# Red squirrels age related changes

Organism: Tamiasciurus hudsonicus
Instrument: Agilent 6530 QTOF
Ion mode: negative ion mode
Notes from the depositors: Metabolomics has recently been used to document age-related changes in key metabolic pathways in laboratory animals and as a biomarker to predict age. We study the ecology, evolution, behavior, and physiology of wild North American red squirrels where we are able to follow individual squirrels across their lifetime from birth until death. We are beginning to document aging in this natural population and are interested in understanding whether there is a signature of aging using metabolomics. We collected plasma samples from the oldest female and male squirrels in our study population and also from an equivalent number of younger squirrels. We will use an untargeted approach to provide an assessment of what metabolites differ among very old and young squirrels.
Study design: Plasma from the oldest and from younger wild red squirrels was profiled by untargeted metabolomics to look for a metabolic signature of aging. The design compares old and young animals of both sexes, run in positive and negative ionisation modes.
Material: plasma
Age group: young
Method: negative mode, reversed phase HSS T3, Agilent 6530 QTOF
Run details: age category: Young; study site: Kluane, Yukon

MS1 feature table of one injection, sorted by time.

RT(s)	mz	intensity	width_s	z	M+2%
1535	826.474	1.2e3	6	-	-
1535	998.541	1.0e3	8	-	-
1536	916.548	1.2e3	7	1	-
1536	837.600	1.0e3	6	-	-
1536	834.575	5.4e3	5	1	-
1536	859.537	3.3e3	18	-	-
1536	980.579	2.4e3	6	1	-
1536	902.559	2.2e3	5	1	63
1536	164.924	1.7e3	10	-	-
1536	817.620	1.1e3	6	-	-
1536	931.543	1.1e3	7	-	-
1536	597.304	1.1e3	26	-	-
1537	902.566	2.3e3	4	1	63
1537	930.545	1.8e3	7	1	-
1537	428.187	1.3e3	10	-	-
1537	974.566	1.3e3	7	1	-
1537	906.612	1.1e3	5	1	-
1537	159.977	1.1e3	7	-	-
1537	866.617	1.0e3	6	-	-
1537	205.840	1.6e3	9	-	-
1538	348.952	1.8e3	10	-	-
1538	352.919	1.3e3	8	-	-
1538	182.900	1.1e3	9	-	-
1538	456.218	9.8e2	11	1	-
1538	207.923	2.2e3	10	-	-
1538	207.836	1.6e3	8	-	-
1538	352.915	1.3e3	6	1	52
1538	184.912	1.1e3	17	-	-
1539	138.893	1.2e3	11	-	-
1539	102.944	2.0e3	4	-	-
1540	908.601	4.2e3	5	1	21
1540	651.477	3.6e3	6	1	46
1540	976.586	2.0e3	4	1	-
1540	898.578	1.9e3	5	1	-
1540	710.504	1.3e3	5	1	-
1540	614.529	3.9e3	6	1	40
1540	661.506	1.7e3	6	1	-
1540	883.590	1.4e3	6	-	-
1540	927.555	1.1e3	6	-	-
1541	820.551	4.2e3	5	1	-
1541	624.558	3.5e3	6	1	-
1541	810.526	1.0e3	5	1	-
1542	829.643	2.4e3	6	-	-
1542	852.487	9.9e2	6	1	-
1542	509.288	9.8e2	12	-	-
1543	788.560	1.2e3	5	1	-
1543	824.579	5.9e3	8	1	-
1543	890.567	3.7e3	10	-	-
1543	219.954	1.2e3	31	-	-
1544	918.553	4.3e3	9	1	26
1544	147.927	2.2e3	7	-	-
1544	962.563	2.0e3	10	1	-
1544	115.955	1.9e3	72	-	-
1544	904.544	1.5e3	10	1	-
1544	103.938	1.5e3	6	-	-
1544	833.954	1.0e3	5	-	-
1544	884.606	2.8e3	7	-	-
1544	986.544	1.3e3	12	-	-
1545	85.947	1.6e3	9	-	-
1545	812.540	2.1e3	6	1	-
1545	226.978	1.4e3	79	-	-
1545	794.568	1.2e3	4	1	-
1546	892.565	1.8e3	11	1	-
1546	968.580	4.4e3	12	1	27
1546	891.569	1.9e3	12	-	-
1546	950.607	1.1e3	5	1	-
1547	885.579	1.7e3	5	-	-
1547	872.596	1.0e3	9	1	-
1547	120.909	9.8e2	32	-	-
1547	796.550	3.6e3	6	1	-
1547	958.554	1.6e3	15	1	62
1547	487.306	1.2e3	18	-	-
1547	903.583	1.0e3	7	-	-
1548	864.539	1.2e3	4	1	-
1548	415.225	1.1e3	28	-	-
1548	828.494	1.1e3	5	-	-
1548	786.520	1.1e3	6	1	49
1549	991.631	1.1e3	6	1	-
1549	866.629	1.0e3	7	-	-
1549	871.605	9.7e2	4	-	-
1550	173.956	4.3e3	14	-	-
1550	845.629	2.7e3	6	1	53
1550	923.646	2.4e3	6	1	-
1550	830.594	2.1e3	20	-	-
1550	764.560	1.2e3	6	-	-
1550	941.600	1.3e3	6	-	-
1550	886.557	9.7e2	3	-	-
1551	805.639	1.2e3	5	-	-
1552	363.948	1.3e3	24	-	-
1552	148.929	1.0e3	3	-	-
1552	778.571	1.4e3	7	1	-
1552	184.908	1.2e3	10	-	-
1552	159.977	1.2e3	9	-	-
1553	192.928	2.3e3	38	-	-
1553	906.615	1.9e3	6	1	-
1553	854.591	1.3e3	15	-	-
1553	194.925	1.0e3	8	-	-
1553	338.907	9.8e2	9	-	-
1553	352.917	2.0e3	32	1	49
1554	339.200	3.9e3	59	-	-
